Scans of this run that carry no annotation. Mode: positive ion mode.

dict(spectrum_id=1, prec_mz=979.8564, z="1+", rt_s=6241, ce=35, peakList={492.0878: 4, 576.6324: 3, 695.6334: 66, 696.6307: 100, 728.7648: 4, 729.8587: 2, 745.8076: 3, 819.6017: 7, 835.9121: 7, 836.7863: 4, 897.8448: 3, 953.1418: 2})

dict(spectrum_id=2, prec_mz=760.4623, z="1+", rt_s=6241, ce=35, peakList={288.1409: 3, 353.0202: 3, 373.3271: 9, 411.6868: 3, 460.9777: 4, 462.4151: 4, 507.0704: 5, 547.2875: 4, 551.4253: 7, 595.2280: 7, 611.2577: 6, 624.5949: 3, 637.5968: 6, 639.1959: 8, 700.3248: 6, 702.6959: 5, 705.5005: 3, 715.3668: 4, 724.9299: 6, 741.5433: 10, 742.7015: 14, 743.3502: 100})

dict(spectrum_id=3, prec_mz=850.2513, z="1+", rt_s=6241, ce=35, peakList={371.2152: 7, 374.3598: 9, 403.0883: 4, 429.2069: 5, 491.2855: 4, 492.5359: 4, 508.3542: 4, 531.7331: 5, 587.8691: 3, 596.4764: 4, 599.5041: 6, 603.3086: 4, 666.8675: 6, 700.3455: 6, 720.2543: 16, 737.0676: 4, 754.7716: 11, 789.3421: 5, 800.9922: 8, 803.9181: 8, 814.7234: 10, 832.1255: 100})

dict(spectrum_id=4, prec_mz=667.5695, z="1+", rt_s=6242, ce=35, peakList={383.4590: 19, 400.9972: 3, 523.5934: 100, 541.0761: 38})

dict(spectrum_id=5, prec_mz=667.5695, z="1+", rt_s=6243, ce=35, peakList={383.3654: 10, 384.3309: 13, 385.4713: 14, 402.7740: 5, 523.6604: 23, 524.5525: 89, 525.5438: 100, 541.1625: 8, 542.3690: 38, 543.2982: 24, 564.2530: 3})

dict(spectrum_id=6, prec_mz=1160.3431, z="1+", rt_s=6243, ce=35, peakList={357.1102: 27, 853.6511: 70, 921.8728: 37, 1016.9115: 50, 1021.0070: 27, 1035.0636: 39, 1057.9758: 29, 1060.2601: 100, 1108.6588: 40, 1112.8534: 34, 1123.7778: 42})

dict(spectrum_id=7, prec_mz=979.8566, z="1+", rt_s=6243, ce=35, peakList={340.8244: 6, 355.0128: 9, 463.2505: 2, 503.1238: 3, 579.1732: 13, 580.6852: 6, 604.5432: 7, 616.5604: 3, 627.4039: 8, 640.4889: 3, 695.2349: 4, 695.9449: 10, 696.9193: 70, 697.7568: 100, 749.9182: 7, 765.0746: 9, 837.3241: 15, 838.0710: 3, 880.5933: 10, 924.2041: 4, 963.7876: 8})

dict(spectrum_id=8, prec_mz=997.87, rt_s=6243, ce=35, peakList={460.3798: 15, 463.6885: 39, 477.5643: 19, 493.4331: 27, 507.3153: 58, 552.3358: 31, 587.3219: 43, 631.4462: 19, 652.7291: 21, 745.2642: 10, 765.1461: 100, 831.8068: 44, 839.7173: 33, 876.8331: 17, 912.2733: 35, 926.0778: 16, 930.3358: 32, 980.1448: 73, 981.2094: 18})

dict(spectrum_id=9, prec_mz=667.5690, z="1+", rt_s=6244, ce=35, peakList={383.4124: 20, 401.1313: 4, 523.6201: 100, 540.3796: 2, 541.1381: 32, 562.9339: 2})

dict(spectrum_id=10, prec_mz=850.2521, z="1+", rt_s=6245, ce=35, peakList={263.1540: 12, 267.3008: 14, 297.1167: 30, 351.1657: 9, 355.1377: 34, 387.4327: 12, 405.4271: 29, 450.4584: 19, 503.1242: 26, 611.7901: 12, 655.4246: 21, 659.7325: 12, 715.4901: 9, 772.4573: 12, 782.2224: 18, 789.5914: 11, 813.9383: 26, 815.1517: 22, 832.0173: 100, 832.7311: 41, 833.3862: 32, 834.0937: 37})

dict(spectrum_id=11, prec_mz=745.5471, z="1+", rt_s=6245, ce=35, peakList={266.2959: 15, 287.2059: 7, 309.1822: 13, 367.3422: 12, 461.4993: 91, 491.1970: 7, 493.2364: 40, 517.2117: 30, 601.5814: 15, 641.4632: 18, 671.3148: 20, 702.2130: 22, 727.4388: 100})

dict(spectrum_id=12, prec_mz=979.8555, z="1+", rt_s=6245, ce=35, peakList={371.0363: 7, 373.0448: 7, 496.6714: 4, 557.8799: 3, 695.7222: 16, 696.8710: 100, 697.8102: 92, 808.8798: 6, 836.1699: 12, 836.8540: 3, 838.0417: 12, 856.7609: 7, 946.6393: 5, 964.3645: 3})

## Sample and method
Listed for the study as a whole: food metagenome, blank sample
MS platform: LTQ-FT (Thermo Fisher Scientific)
Sample: organism: food metagenome; food: Liquid milk
Dataset: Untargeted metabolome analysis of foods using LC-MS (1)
